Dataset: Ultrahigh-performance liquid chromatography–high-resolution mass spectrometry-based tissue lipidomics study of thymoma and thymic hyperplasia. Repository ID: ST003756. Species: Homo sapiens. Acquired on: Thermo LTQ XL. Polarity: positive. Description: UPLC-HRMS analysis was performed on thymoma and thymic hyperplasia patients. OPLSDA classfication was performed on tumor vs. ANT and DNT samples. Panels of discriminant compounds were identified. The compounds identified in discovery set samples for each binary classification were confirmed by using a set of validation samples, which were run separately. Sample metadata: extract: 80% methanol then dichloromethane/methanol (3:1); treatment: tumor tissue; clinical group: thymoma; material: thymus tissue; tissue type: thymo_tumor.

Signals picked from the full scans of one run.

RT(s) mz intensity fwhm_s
618 812.581 1.7e5 6
618 744.555 7.6e6 16
621 774.601 2.7e6 22
623 816.571 1.8e5 55
630 720.591 8.2e6 17
633 746.606 1.7e7 20
636 102.127 1.7e5 49
637 634.540 1.4e6 17
640 822.636 6.7e5 18
640 662.570 2.0e5 15
641 796.621 5.0e6 18
641 754.572 1.8e5 14
645 772.621 1.9e6 20
645 660.556 9.6e5 17
646 784.585 6.5e5 14
646 734.569 2.0e5 15
649 688.586 2.6e5 13
650 102.127 2.0e5 11
651 794.569 8.9e5 15
655 848.651 2.5e5 14
657 800.615 4.6e5 16
661 770.570 4.8e6 18
661 864.646 3.0e5 14
664 838.632 7.2e6 17
665 752.560 6.8e6 18
665 702.543 2.8e6 18
665 778.574 6.4e5 17
665 704.548 2.0e5 16
667 703.547 1.1e6 17
672 813.620 6.8e5 17
673 728.559 8.0e5 20
677 610.540 3.7e6 17
677 102.127 2.2e5 8
677 615.494 1.8e5 13
679 638.570 1.0e6 16
685 636.556 2.5e6 17
685 664.587 7.5e5 14
686 240.268 2.6e5 22
687 504.513 8.2e5 21
687 102.127 2.4e5 13
687 521.539 2.2e5 16
688 567.581 3.3e5 13
692 785.654 3.5e5 16
700 762.602 1.3e7 19
700 566.549 3.1e5 16
708 864.646 5.5e5 16
708 759.639 3.4e6 19
709 814.631 4.3e6 44
712 788.617 3.3e7 30
712 796.584 2.0e6 16
717 811.668 3.7e6 21
717 788.652 1.9e5 20
717 838.629 2.6e5 16
724 785.655 5.5e5 18
725 636.555 7.3e5 19
729 786.658 2.0e5 16
729 102.127 2.3e5 10
731 816.636 5.4e5 40
731 662.571 4.1e5 18
734 102.127 2.7e5 6
734 690.602 1.8e5 13
736 778.574 1.8e5 15
739 102.127 3.0e5 7
740 840.647 5.1e5 28
746 102.127 3.1e5 7
747 754.574 1.9e5 17
754 102.127 2.9e5 6
757 822.600 2.2e5 17
762 772.585 7.9e5 19
767 746.570 5.7e6 20
767 592.577 1.1e6 23
768 637.635 9.2e5 29
771 662.571 3.3e5 19
772 102.127 2.8e5 17
773 521.539 2.2e5 22
774 504.513 7.9e5 28
774 690.602 2.1e5 18
776 240.268 2.4e5 27
777 505.516 2.8e5 24
778 581.597 4.2e5 23
788 102.127 3.6e5 4
789 530.528 2.8e5 39
791 102.127 3.2e5 4
793 102.127 3.3e5 12
793 607.613 3.2e5 49
795 799.668 2.1e5 17
802 831.695 2.1e5 17
803 780.591 7.3e5 19
806 758.222 4.5e5 19
808 102.127 3.4e5 16
821 102.127 3.2e5 12
827 850.668 2.7e5 14
828 748.622 1.6e6 18
831 102.127 2.5e5 6
833 690.603 1.1e6 14
833 688.587 3.4e5 12
834 662.572 4.4e6 12
834 774.638 5.9e5 22
835 782.605 2.6e5 9
837 102.127 2.2e5 10
